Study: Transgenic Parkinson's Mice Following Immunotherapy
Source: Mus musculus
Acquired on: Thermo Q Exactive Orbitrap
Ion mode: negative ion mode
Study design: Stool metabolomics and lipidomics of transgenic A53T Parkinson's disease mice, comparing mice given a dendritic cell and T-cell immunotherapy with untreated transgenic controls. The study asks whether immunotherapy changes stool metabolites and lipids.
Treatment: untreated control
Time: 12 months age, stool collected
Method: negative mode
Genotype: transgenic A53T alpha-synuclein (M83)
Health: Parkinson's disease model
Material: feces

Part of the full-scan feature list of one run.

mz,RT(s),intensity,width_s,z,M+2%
385.953,2,8.4e4,10,-,-
310.780,3,1.3e5,11,-,-
232.764,3,1.1e5,9,-,-
212.882,4,1.1e6,13,1,-
288.900,4,2.1e6,13,-,-
290.898,4,9.2e5,13,-,-
342.947,4,4.3e5,15,-,-
308.782,4,8.8e4,11,-,-
312.778,4,8.1e4,9,-,-
234.761,5,8.2e4,8,-,-
210.884,6,1.3e6,14,-,-
576.858,6,6.8e4,15,-,-
314.953,6,6.7e5,16,-,-
539.824,6,1.5e5,10,-,-
528.797,6,8.9e4,16,-,-
538.826,7,2.0e5,13,-,-
316.948,7,8.9e5,14,-,-
472.833,7,4.2e5,11,1,-
462.805,7,2.6e5,14,1,35
404.846,7,7.4e4,10,-,-
608.808,8,2.6e6,14,1,4
540.821,8,1.6e6,13,1,4
326.903,8,1.4e6,15,1,-
343.893,8,5.6e5,16,1,-
606.813,8,3.5e5,14,-,-
444.838,8,1.1e5,10,-,-
289.904,8,1.0e5,11,-,-
246.965,8,9.9e4,12,-,-
282.913,8,9.5e4,15,-,-
580.813,8,1.1e6,15,1,-
512.826,8,5.6e5,13,1,-
288.953,8,2.8e5,14,1,-
510.831,8,7.7e4,11,-,-
578.818,8,1.4e5,15,-,-
557.811,8,8.7e4,12,1,-
324.908,8,8.6e4,15,-,-
530.794,9,7.4e5,16,-,-
622.861,9,1.4e5,15,-,-
462.878,9,1.4e6,15,-,-
395.893,12,1.5e6,16,-,-
874.742,13,8.2e4,14,-,-
300.902,14,2.5e5,16,1,-
592.836,14,2.3e5,16,-,-
674.801,14,1.8e5,15,-,-
598.853,15,6.5e5,15,-,-
734.828,15,4.5e5,15,-,-
682.814,15,1.0e5,10,-,-
800.821,15,9.0e4,7,-,-
864.786,15,8.4e4,9,1,-
666.841,15,3.4e6,16,1,-
802.816,15,1.2e6,7,1,4
664.845,15,2.2e5,12,-,-
728.811,15,1.7e5,15,-,-
938.790,15,1.1e5,6,1,-
656.886,16,3.7e5,6,1,-
932.774,16,1.1e5,7,1,-
530.865,16,1.8e7,16,1,-
528.870,16,1.2e6,16,-,-
660.824,16,6.3e5,16,-,-
796.799,16,2.8e5,10,-,-
786.843,16,2.8e5,6,1,-
792.860,16,9.7e4,4,-,-
394.890,16,1.7e7,16,-,-
520.910,16,1.6e6,6,1,2
392.896,16,1.1e6,16,-,-
598.780,16,1.0e6,14,-,-
650.868,16,6.2e5,6,1,-
396.894,16,3.2e5,16,-,-
600.777,16,3.2e5,15,-,-
724.800,16,2.7e5,4,1,29
502.798,16,1.5e5,16,-,-
316.874,17,1.0e7,1,1,32
452.850,17,4.2e6,2,1,32
520.764,17,1.1e6,1,1,63
588.825,17,9.9e5,2,1,33
314.879,17,6.5e5,1,-,-
498.916,17,4.4e5,4,1,13
450.854,17,2.4e5,2,-,-
454.773,17,2.2e5,1,-,-
510.808,17,1.8e5,1,-,-
411.855,17,1.3e5,2,-,-
582.808,17,1.3e5,4,-,-
451.853,17,1.3e5,2,-,-
518.768,17,1.3e5,1,-,-
248.887,17,1.2e5,2,-,-
524.758,17,1.2e5,1,-,-
222.887,17,1.1e5,1,-,-
512.806,17,1.0e5,1,-,-
384.863,17,9.8e4,2,-,-
315.877,17,9.1e4,2,-,-
248.850,17,8.2e4,2,-,-
461.920,17,7.1e4,2,-,-
541.870,17,7.0e4,3,-,-
246.853,17,6.9e4,2,-,-
238.859,17,6.6e6,2,1,65
351.844,17,1.2e6,2,1,63
442.748,17,7.8e5,2,-,-
444.745,17,7.7e5,2,-,-
265.877,17,7.4e5,2,-,-
242.852,17,6.9e5,2,-,-
